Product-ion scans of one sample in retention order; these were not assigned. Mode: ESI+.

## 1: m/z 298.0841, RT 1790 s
mz,intensity
87.042,9
133.013,4
179.996,7
192.004,18
197.879,7
206.014,5
211.116,7
249.986,44
266.020,52
282.049,100

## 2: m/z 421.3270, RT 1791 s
mz,intensity
85.096,3
421.323,100

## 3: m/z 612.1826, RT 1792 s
mz,intensity
73.047,6
147.065,18
266.993,47
267.016,6
268.000,22
281.051,34
282.039,11
282.056,17
355.063,19
356.069,32
357.067,70
402.972,7
402.990,14
612.181,100

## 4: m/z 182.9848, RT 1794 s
mz,intensity
51.034,12
51.942,6
51.948,7
55.059,10
55.939,39
56.946,100
62.965,11
67.936,19
72.939,19
77.041,39
80.993,24
96.943,3
97.969,98
98.984,13
100.934,7
105.034,17

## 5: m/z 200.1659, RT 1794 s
mz,intensity
55.936,14
55.941,100
56.943,7
65.043,15
70.069,97
70.958,8
71.059,23
71.931,59
72.940,71
84.044,25
84.079,25
112.956,39
117.931,40
122.947,20
126.093,73
128.949,84
130.969,21
156.102,12
158.967,23
184.121,13

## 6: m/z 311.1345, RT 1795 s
mz,intensity
73.049,32
149.108,4
191.003,47
207.033,100
221.083,19
221.095,11

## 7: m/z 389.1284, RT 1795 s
mz,intensity
73.048,23
222.931,4
250.977,7
251.961,12
251.979,17
266.017,10
267.006,37
268.008,22
282.049,33
356.065,100
372.101,23

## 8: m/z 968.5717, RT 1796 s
mz,intensity
177.110,1
223.119,2
249.139,1
723.409,3
933.511,13
933.558,15
968.586,100

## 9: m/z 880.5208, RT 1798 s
mz,intensity
89.060,1
133.088,2
177.113,1
249.134,2
327.171,2
405.225,3
475.253,2
637.343,1
695.385,3
741.422,11
845.490,38
877.698,2
880.521,100

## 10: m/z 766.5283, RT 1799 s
mz,intensity
73.067,3
75.051,3
147.099,20
203.128,4
295.159,3
295.179,3
367.211,11
367.223,5
567.389,9
585.378,6
657.441,11
749.503,100
749.529,33
766.519,48

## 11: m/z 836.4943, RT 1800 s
mz,intensity
133.085,5
249.130,12
327.170,7
697.401,37
801.453,100
836.484,54

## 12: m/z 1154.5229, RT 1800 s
mz,intensity
155.066,11
241.105,8
259.110,5
345.143,1
345.165,5
431.188,7
603.256,6
689.308,4
1154.530,100

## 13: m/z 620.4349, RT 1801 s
mz,intensity
73.066,26
75.046,13
147.102,100
149.071,9
277.201,12
321.250,32
383.277,7
511.375,33
603.383,71
603.426,97
620.440,27

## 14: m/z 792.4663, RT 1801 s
mz,intensity
89.062,2
133.086,8
327.180,2
405.214,26
653.378,23
653.388,6
757.419,36
757.448,27
792.460,100

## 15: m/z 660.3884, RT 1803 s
mz,intensity
105.072,5
133.086,13
405.223,42
521.266,100
625.330,23
625.358,89

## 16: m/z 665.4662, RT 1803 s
mz,intensity
57.037,11
73.065,21
101.059,35
147.104,27
148.110,45
149.077,6
165.092,19
277.221,25
648.443,100
665.474,63

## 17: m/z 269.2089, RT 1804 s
mz,intensity
51.944,4
57.069,4
79.056,21
119.083,13
239.091,37
269.207,100

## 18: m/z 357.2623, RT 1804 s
mz,intensity
57.073,21
73.047,16
87.044,84
115.041,95
198.032,26
268.991,100
341.019,23

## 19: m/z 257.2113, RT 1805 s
mz,intensity
69.073,39
74.936,67
110.955,16
115.059,100
126.942,53
131.083,18
156.890,97
166.075,80
174.862,41
183.098,21
227.151,23

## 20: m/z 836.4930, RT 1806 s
mz,intensity
89.062,3
105.073,4
177.108,6
223.109,2
251.134,3
327.173,6
405.217,7
651.352,1
697.400,14
801.417,15
801.467,40
836.484,100

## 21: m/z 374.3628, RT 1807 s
mz,intensity
70.064,3
73.047,6
74.047,1
75.051,4
87.047,3
88.074,4
106.086,2
132.101,5
150.104,4
178.967,2
223.931,2
250.979,7
251.960,2
251.984,2
252.970,9
253.969,14
268.002,20
268.998,20
269.999,24
279.058,2
282.045,4
284.041,10
330.328,16
358.056,2
358.078,11
374.362,100

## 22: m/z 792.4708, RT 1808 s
mz,intensity
405.203,23
653.371,8
757.422,72
757.453,100

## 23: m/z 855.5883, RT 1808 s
mz,intensity
73.067,6
147.104,31
148.109,4
203.132,5
271.154,3
291.236,2
292.250,4
368.225,4
746.531,14
835.881,7
838.534,38
838.568,51
855.583,100

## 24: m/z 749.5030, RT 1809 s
mz,intensity
133.086,10
295.182,15
406.225,18
437.329,12
610.361,22
714.382,47
714.408,62
749.509,100

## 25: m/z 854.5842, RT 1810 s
mz,intensity
147.101,15
203.119,4
271.152,3
367.229,9
397.299,3
525.378,7
745.526,4
837.557,100
854.579,84

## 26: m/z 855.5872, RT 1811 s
mz,intensity
147.100,28
368.218,19
526.374,15
746.497,36
838.522,63
838.560,100
838.587,88
855.583,10

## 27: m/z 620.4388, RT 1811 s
mz,intensity
57.036,8
75.043,21
101.062,11
131.065,24
147.101,21
149.081,31
221.136,100
247.207,5
347.263,13
437.322,56
603.371,43
603.399,49
603.428,26
620.434,87

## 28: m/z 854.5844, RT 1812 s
mz,intensity
101.058,4
131.066,5
147.102,9
165.088,4
227.123,4
271.148,7
327.179,12
367.236,20
397.307,6
525.348,14
745.515,9
837.550,100
837.584,20
854.577,50

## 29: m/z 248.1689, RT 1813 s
mz,intensity
55.057,18
56.966,7
84.080,9
84.970,9
97.032,9
98.098,18
110.092,13
125.091,7
127.887,11
165.906,8
230.141,100

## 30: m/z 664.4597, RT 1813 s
mz,intensity
87.049,5
131.070,8
149.083,24
165.089,6
221.148,28
227.130,17
283.161,17
647.410,35
647.444,100
664.467,29

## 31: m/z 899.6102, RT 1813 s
mz,intensity
147.099,13
147.108,5
210.118,12
295.162,9
882.549,100
882.607,82
899.605,24
899.619,59

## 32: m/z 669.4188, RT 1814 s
mz,intensity
651.377,100

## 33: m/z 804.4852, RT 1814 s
mz,intensity
105.074,23
147.083,6
147.100,12
373.225,34
519.283,17
623.360,6
787.449,74
804.483,100

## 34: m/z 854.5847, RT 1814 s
mz,intensity
73.067,5
147.095,12
149.085,9
203.128,13
223.116,8
271.149,7
291.238,4
327.182,7
367.222,3
367.231,14
453.320,7
525.377,11
745.447,7
837.504,7
837.553,84
854.576,100

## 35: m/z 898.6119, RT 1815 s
mz,intensity
147.103,7
149.092,2
203.113,2
203.130,3
295.184,3
315.177,5
367.231,2
367.244,6
441.330,4
497.343,6
569.398,4
569.421,4
717.488,3
789.500,2
789.560,6
881.580,44
881.615,7
895.769,1
898.604,100

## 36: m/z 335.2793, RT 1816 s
mz,intensity
56.965,16
57.076,6
71.088,15
85.098,10
149.025,100
162.908,14
214.923,8
234.826,17

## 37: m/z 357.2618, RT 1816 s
mz,intensity
55.058,1
57.072,4
69.068,1
71.088,3
73.048,3
87.046,13
90.985,1
100.971,1
115.039,16
133.047,1
149.022,1
160.980,1
162.100,2
172.992,2
252.972,13
268.994,6
273.048,3
339.217,2
357.261,100

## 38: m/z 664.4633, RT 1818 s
mz,intensity
73.065,5
101.065,8
131.066,44
149.081,63
165.087,10
221.139,49
227.125,57
283.152,9
291.218,49
291.239,14
481.370,12
647.395,35
647.422,34
647.446,100
647.469,17
664.471,21

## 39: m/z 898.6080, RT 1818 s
mz,intensity
147.100,15
223.125,6
291.238,8
295.169,11
315.183,19
367.231,21
441.307,12
878.754,5
881.536,12
881.552,29
881.591,54
881.624,14
898.599,100

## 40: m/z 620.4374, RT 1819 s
mz,intensity
57.037,5
75.044,8
131.070,32
149.075,15
149.083,7
159.079,8
165.091,8
175.121,16
221.120,23
221.134,53
239.125,19
247.202,10
291.220,10
311.184,27
437.337,51
603.393,100
603.426,15

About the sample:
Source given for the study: vinegar
Acquired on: Agilent 5977B,  TripleTOF5600
Material: commercial vinegar
Project: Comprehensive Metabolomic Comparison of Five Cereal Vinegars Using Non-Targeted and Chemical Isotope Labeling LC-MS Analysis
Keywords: GC-MS, LC-MS
MassIVE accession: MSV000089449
